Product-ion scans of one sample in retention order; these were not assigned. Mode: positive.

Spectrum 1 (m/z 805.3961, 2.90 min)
120.0411 <83>
203.0947 <47>
231.0932 <83>
245.1067 <49>
323.1581 <55>
331.1478 <148>
378.1729 <40>
404.1555 <46>
428.2065 <1000>
429.2094 <232>
575.2822 <114>
805.3969 <108>

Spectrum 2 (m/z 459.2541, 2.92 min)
70.0136 <191>
98.0159 <57>
126.0166 <88>
169.1025 <328>
195.0852 <49>
197.1015 <201>
263.1194 <1000>
264.1231 <146>
360.1804 <740>
361.1839 <185>

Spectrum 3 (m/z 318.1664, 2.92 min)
86.0489 <232>
120.0406 <44>
132.0429 <81>
144.0465 <104>
146.0251 <387>
159.0592 <152>
170.0290 <54>
188.0422 <1000>
189.0448 <118>
205.0708 <112>

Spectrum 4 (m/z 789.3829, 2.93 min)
86.0495 <75>
120.0403 <143>
129.0629 <65>
136.0407 <67>
184.0779 <123>
187.0777 <63>
201.0979 <105>
212.0772 <745>
213.0797 <77>
230.0892 <61>
244.1076 <119>
245.0950 <91>
302.1543 <67>
310.1242 <90>
312.2133 <68>
327.1524 <1000>
328.1550 <147>
332.1129 <113>
346.1459 <86>
350.1218 <411>
351.1237 <65>
435.2158 <165>
463.2118 <118>
530.2444 <74>
560.2678 <58>
674.3168 <81>
787.4084 <72>
789.3943 <152>

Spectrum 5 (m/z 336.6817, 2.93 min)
70.0131 <258>
84.0328 <101>
86.0482 <76>
110.0291 <135>
112.0451 <106>
115.0446 <77>
116.0300 <1000>
120.0407 <271>
127.0484 <141>
129.0632 <110>
155.0483 <187>
156.0446 <116>
169.0767 <108>
174.0974 <78>
185.0739 <129>
197.0769 <107>
197.1024 <86>
217.1095 <124>
239.1283 <824>
240.1318 <92>
242.1019 <364>
256.1561 <307>
265.1459 <146>
283.1691 <292>
285.1858 <309>
296.1557 <178>
313.1831 <578>
314.1825 <118>

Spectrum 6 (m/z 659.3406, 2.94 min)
70.0136 <65>
171.0820 <46>
217.1089 <220>
245.0924 <1000>
246.0959 <122>
268.1467 <105>
392.1722 <63>
489.2298 <154>
490.2332 <50>

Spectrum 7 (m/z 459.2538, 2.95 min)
70.0136 <186>
98.0155 <63>
126.0166 <82>
169.1020 <299>
195.0855 <62>
197.1014 <203>
263.1193 <1000>
264.1223 <153>
360.1803 <692>
361.1841 <141>

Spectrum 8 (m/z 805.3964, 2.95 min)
203.0948 <46>
231.0932 <90>
245.1064 <49>
323.1554 <45>
331.1473 <143>
378.1739 <42>
428.2062 <1000>
429.2092 <224>
430.2094 <44>
575.2811 <110>
805.3950 <99>

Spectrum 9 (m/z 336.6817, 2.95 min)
70.0131 <508>
84.0331 <117>
86.0496 <221>
110.0300 <157>
116.0307 <1000>
120.0410 <282>
127.0486 <229>
129.0635 <160>
136.0382 <96>
156.0700 <103>
157.0717 <105>
167.0549 <89>
172.0779 <102>
178.0569 <83>
185.0747 <209>
197.1007 <92>
201.0978 <188>
217.1096 <186>
239.1281 <721>
240.1303 <92>
242.1031 <400>
256.1585 <291>
265.1447 <167>
274.1352 <99>
283.1697 <320>
285.1855 <264>
296.1570 <135>
313.1825 <570>

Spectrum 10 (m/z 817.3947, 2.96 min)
120.0411 <203>
201.0981 <77>
212.0780 <273>
235.0851 <55>
245.0967 <48>
316.1358 <46>
332.1095 <271>
350.1223 <1000>
351.1244 <231>
428.2061 <313>
429.2110 <58>
435.2167 <480>
436.2208 <111>
447.1792 <45>
463.2148 <259>
464.2185 <83>
575.2833 <96>
586.2836 <269>
586.7825 <185>
587.2856 <91>
674.3218 <43>
750.3327 <151>
751.3286 <74>
752.3324 <42>
814.4242 <57>
815.4230 <40>
817.3979 <283>

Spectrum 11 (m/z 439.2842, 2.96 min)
70.0136 <185>
86.0495 <143>
98.0155 <72>
110.0298 <44>
120.0411 <61>
126.0168 <102>
183.1201 <204>
211.1189 <174>
229.1316 <1000>
230.1346 <129>
317.0433 <41>
326.1938 <756>
327.1967 <143>

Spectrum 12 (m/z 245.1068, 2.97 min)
70.0137 <153>
86.0495 <81>
98.0156 <255>
103.0108 <75>
120.0412 <856>
121.0450 <63>
131.0116 <47>
153.0323 <124>
154.0400 <1000>
155.0426 <76>
172.0814 <140>
217.1082 <51>
245.1064 <84>

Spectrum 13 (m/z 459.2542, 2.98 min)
70.0137 <211>
86.0488 <47>
98.0153 <76>
120.0406 <49>
126.0165 <83>
129.0646 <43>
169.1022 <308>
170.1054 <42>
195.0854 <52>
197.1015 <195>
263.1195 <1000>
264.1225 <157>
360.1801 <738>
361.1828 <182>

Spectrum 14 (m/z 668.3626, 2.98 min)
70.0140 <62>
86.0489 <44>
167.0509 <51>
184.0788 <106>
195.0483 <56>
201.0960 <126>
212.0778 <545>
213.0798 <74>
229.0948 <52>
229.1315 <1000>
230.1347 <133>
244.1071 <110>
309.1315 <68>
326.1573 <66>
343.1836 <83>
423.2157 <58>
427.2469 <42>
440.2436 <503>
441.2471 <105>

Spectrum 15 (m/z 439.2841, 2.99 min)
70.0136 <220>
86.0490 <133>
98.0159 <71>
110.0286 <46>
120.0418 <72>
126.0164 <75>
183.1197 <223>
211.1188 <129>
229.1311 <1000>
230.1333 <119>
326.1935 <762>
327.1957 <172>

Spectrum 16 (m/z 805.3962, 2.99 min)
226.0947 <44>
231.0936 <85>
323.1577 <59>
331.1474 <146>
378.1733 <45>
428.2062 <1000>
429.2097 <246>
575.2802 <100>
805.3974 <97>

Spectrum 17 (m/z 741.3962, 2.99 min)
120.0409 <60>
155.0479 <171>
183.1199 <106>
217.1087 <128>
230.0901 <516>
231.0937 <54>
240.1481 <62>
245.1068 <69>
252.1145 <77>
268.1453 <48>
302.1360 <97>
337.2096 <307>
338.2133 <49>
365.2074 <290>
366.2104 <61>
371.1991 <36>
399.1960 <66>
427.2465 <37>
440.2411 <48>
484.2880 <371>
485.2899 <131>
497.2658 <45>
512.2844 <393>
513.2869 <139>
594.3230 <184>
595.3270 <36>
724.3740 <47>
741.3972 <1000>

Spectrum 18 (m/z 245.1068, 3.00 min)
70.0135 <167>
86.0491 <276>
98.0153 <216>
103.0100 <107>
120.0410 <807>
121.0444 <63>
153.0316 <131>
154.0399 <1000>
155.0429 <78>
172.0821 <140>
217.1076 <59>
245.1073 <84>

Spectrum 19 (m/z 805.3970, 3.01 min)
203.0937 <49>
226.0950 <42>
231.0934 <79>
323.1582 <46>
331.1471 <151>
378.1771 <42>
404.1550 <42>
428.2064 <1000>
429.2094 <218>
575.2811 <115>
805.3957 <95>

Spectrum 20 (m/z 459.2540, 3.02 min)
70.0129 <269>
72.0292 <60>
86.0491 <158>
98.0167 <93>
110.0290 <58>
120.0407 <215>
126.0168 <78>
129.0640 <201>
136.0401 <109>
143.0801 <57>
155.0462 <68>
156.0430 <45>
166.0542 <51>
167.0522 <79>
169.1032 <308>
171.0809 <44>
185.0627 <93>
197.1015 <231>
201.0965 <100>
217.1118 <75>
226.1292 <52>
229.1340 <67>
245.1050 <69>
263.1195 <1000>
264.1220 <156>
310.1617 <50>
360.1810 <705>
361.1840 <164>

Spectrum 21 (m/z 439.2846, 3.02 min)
70.0136 <281>
84.0331 <43>
86.0496 <188>
98.0155 <101>
104.0087 <40>
110.0289 <71>
116.0298 <90>
120.0407 <147>
126.0163 <93>
129.0650 <271>
136.0392 <153>
183.1201 <261>
195.0860 <47>
211.1182 <143>
217.1078 <78>
226.1326 <157>
229.1316 <1000>
230.1361 <105>
245.1070 <66>
326.1932 <771>
327.1957 <156>
389.2080 <72>

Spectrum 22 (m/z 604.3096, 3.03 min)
70.0140 <64>
86.0491 <104>
120.0410 <99>
129.0640 <105>
132.0657 <51>
147.0415 <180>
217.1089 <53>
227.0785 <110>
229.1315 <45>
243.1140 <73>
244.1075 <1000>
245.1101 <204>
279.1133 <44>
530.7716 <47>
531.2734 <40>
604.3085 <105>

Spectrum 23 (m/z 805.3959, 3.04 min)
203.0945 <56>
226.0947 <42>
231.0934 <93>
245.1070 <41>
323.1569 <44>
331.1475 <164>
404.1552 <40>
428.2065 <1000>
429.2096 <240>
575.2808 <112>
576.2834 <43>
805.3976 <92>

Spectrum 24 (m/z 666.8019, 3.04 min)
70.0132 <126>
86.0497 <138>
116.0300 <166>
120.0404 <141>
167.0508 <271>
185.0633 <507>
217.1089 <729>
229.1314 <154>
233.0720 <1000>
234.0771 <164>
244.1077 <319>
245.1072 <394>
261.0699 <409>
340.1202 <173>
413.7034 <316>
414.2074 <180>
428.7077 <196>
429.2133 <123>
446.7199 <224>
447.2239 <190>
527.7512 <321>
528.2532 <237>
536.7563 <149>
537.2577 <123>
582.2926 <290>
583.2957 <123>
612.3023 <382>
613.3079 <164>

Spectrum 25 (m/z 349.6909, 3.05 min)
70.0137 <370>
98.0521 <210>
116.0299 <774>
120.0410 <342>
127.0472 <117>
130.0278 <244>
132.0438 <169>
144.0451 <292>
155.0493 <98>
156.0797 <118>
159.0590 <1000>
170.0295 <176>
170.0799 <320>
188.0444 <126>
205.1151 <105>
217.1091 <111>
239.1285 <830>
240.1300 <98>
265.1468 <168>
279.1274 <128>
282.1749 <122>
283.1696 <114>
296.1575 <120>
311.2042 <400>
322.1711 <134>
335.1280 <182>
339.2009 <629>
340.2026 <135>

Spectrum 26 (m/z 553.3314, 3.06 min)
70.0134 <94>
86.0488 <132>
120.0401 <91>
126.0157 <43>
129.0632 <68>
136.0397 <76>
155.0846 <60>
169.1041 <44>
183.0847 <53>
183.1206 <53>
195.0860 <45>
200.1121 <278>
201.1015 <41>
211.1193 <52>
215.1136 <50>
228.1103 <96>
229.1319 <709>
230.1339 <94>
247.0896 <81>
284.1089 <52>
326.1937 <1000>
327.1963 <212>

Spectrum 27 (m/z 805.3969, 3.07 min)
203.0950 <60>
226.0942 <49>
231.0930 <92>
245.1062 <45>
323.1567 <52>
331.1477 <182>
404.1552 <51>
428.2065 <1000>
429.2096 <221>
430.2108 <42>
575.2823 <114>
805.3978 <78>

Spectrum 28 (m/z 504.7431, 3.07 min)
70.0134 <141>
104.0094 <86>
116.0298 <329>
120.0406 <106>
129.0642 <374>
136.0390 <275>
167.0501 <513>
185.0633 <619>
217.1091 <595>
218.1122 <92>
226.1313 <1000>
227.1345 <140>
233.0727 <667>
234.0756 <78>
244.1439 <115>
245.1075 <254>
261.0707 <95>
279.1158 <301>
320.1457 <115>
337.2109 <88>
361.2113 <92>
371.1955 <67>
373.2129 <116>
374.6956 <213>
375.1965 <102>
389.2087 <502>
390.2118 <124>
407.2198 <66>

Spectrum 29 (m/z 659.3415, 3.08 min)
70.0136 <53>
120.0411 <124>
141.0662 <194>
169.0656 <355>
199.0810 <145>
217.1090 <70>
227.0792 <331>
228.0822 <42>
229.0944 <106>
245.1051 <88>
247.1078 <77>
298.1367 <56>
316.1502 <114>
326.1571 <45>
344.1689 <1000>
345.1721 <171>
413.2111 <43>
491.2459 <142>
659.3408 <327>

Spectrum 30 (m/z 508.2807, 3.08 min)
70.0136 <254>
116.0300 <372>
120.0405 <251>
129.0642 <440>
136.0389 <729>
155.0482 <169>
167.0499 <518>
183.1199 <144>
185.0632 <631>
186.0660 <162>
217.1088 <881>
218.1115 <225>
226.1312 <1000>
227.1343 <347>
233.0729 <551>
233.1053 <184>
234.0754 <178>
244.1447 <579>
245.1071 <383>
261.1031 <239>
279.1156 <251>
337.2102 <390>
365.2073 <279>
375.1988 <161>
389.2090 <411>
390.2120 <271>
504.2776 <234>
505.2820 <202>

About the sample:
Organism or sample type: Paenibacillus peoriae
Acquired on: impact HD
Strain: DSM 8320
Setting: growth temperature 30 C
Medium: DSMZ medium 830
Extract: methanol
Project: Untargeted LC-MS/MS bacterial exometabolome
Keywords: Natural products
MassIVE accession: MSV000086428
